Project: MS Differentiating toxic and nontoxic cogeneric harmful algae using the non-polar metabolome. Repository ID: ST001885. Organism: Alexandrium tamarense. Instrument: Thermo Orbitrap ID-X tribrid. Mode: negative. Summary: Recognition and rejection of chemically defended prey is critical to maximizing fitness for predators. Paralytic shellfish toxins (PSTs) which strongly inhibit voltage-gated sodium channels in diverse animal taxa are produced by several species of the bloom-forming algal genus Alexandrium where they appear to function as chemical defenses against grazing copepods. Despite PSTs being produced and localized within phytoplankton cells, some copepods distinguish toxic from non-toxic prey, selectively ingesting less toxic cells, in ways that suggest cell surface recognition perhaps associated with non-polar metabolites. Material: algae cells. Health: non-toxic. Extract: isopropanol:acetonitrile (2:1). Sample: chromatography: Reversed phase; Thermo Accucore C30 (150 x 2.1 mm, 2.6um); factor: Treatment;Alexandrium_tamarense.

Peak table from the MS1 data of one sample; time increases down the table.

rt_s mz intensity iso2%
114 541.279 1.4e5 -
114 707.366 1.3e5 -
114 599.299 1.3e5 -
114 587.268 1.2e5 -
114 295.228 1.1e5 -
114 645.220 1.1e5 -
114 942.464 1.0e5 -
115 863.426 6.8e5 16
115 689.445 5.3e5 -
115 835.416 3.8e5 -
115 891.457 2.8e5 -
115 711.487 2.2e5 -
115 926.469 2.1e5 -
115 828.567 2.1e5 -
115 889.442 1.9e5 -
115 935.465 1.8e5 -
115 669.296 1.3e5 -
115 879.421 1.0e5 -
115 443.244 9.9e4 -
115 629.225 4.9e5 15
115 969.433 2.7e5 23
115 455.244 2.5e5 -
115 903.530 2.4e5 -
115 713.503 1.6e5 -
115 484.243 1.4e5 -
115 985.551 1.2e5 -
115 979.381 1.2e5 -
115 1153.651 1.2e5 -
115 641.189 1.0e5 -
116 717.396 1.8e5 -
116 899.403 1.3e5 -
116 637.322 9.5e4 -
116 1293.371 4.5e5 68
116 1335.586 3.4e5 28
116 783.162 3.3e5 -
116 757.511 3.1e5 -
116 659.155 3.0e5 33
116 463.286 2.3e5 -
116 699.357 2.0e5 -
116 439.286 1.9e5 -
116 961.392 1.8e5 -
116 681.419 1.7e5 -
116 695.368 1.5e5 -
116 1025.479 1.3e5 -
117 672.185 6.7e5 -
117 851.447 5.1e5 -
117 343.227 4.4e5 -
117 1247.365 3.8e5 71
117 367.231 3.8e5 -
117 737.172 3.6e5 19
117 944.480 3.5e5 -
117 353.215 2.7e5 -
117 383.223 1.6e5 -
117 425.270 1.2e5 -
117 679.407 9.9e4 -
117 536.345 5.7e5 -
117 399.218 3.7e5 -
117 264.161 3.0e5 -
117 917.435 2.4e5 -
117 425.327 2.0e5 -
117 690.249 1.8e5 -
117 243.197 1.2e5 -
117 549.278 1.0e5 -
118 819.421 3.1e5 -
118 969.556 1.9e5 -
118 895.426 1.1e5 -
118 374.112 1.1e5 -
118 407.187 1.1e5 -
118 721.451 1.0e5 -
118 505.354 1.0e5 -
118 1445.623 1.0e5 -
118 1299.541 4.5e5 41
118 402.114 2.0e5 -
118 767.426 1.8e5 -
118 481.300 1.0e5 -
119 588.375 4.7e5 -
119 828.567 4.5e5 -
119 229.196 2.7e5 -
119 669.278 2.2e5 -
119 875.446 1.9e5 -
119 757.380 1.5e5 -
119 762.553 1.4e5 -
120 718.953 1.3e5 -
120 495.334 1.1e5 -
120 602.352 4.4e5 -
120 547.381 3.0e5 -
120 1310.804 3.0e5 -
120 699.381 2.9e5 -
120 888.969 1.8e5 -
120 659.117 1.7e5 -
120 1480.401 1.2e5 -
120 447.064 1.1e5 -
120 255.233 1.1e5 -
121 476.303 3.9e5 -
121 1513.099 3.0e5 36
121 429.286 2.6e5 -
121 1654.090 1.9e5 50
121 771.396 1.9e5 -
121 1795.578 1.5e5 -
121 521.290 1.4e5 -
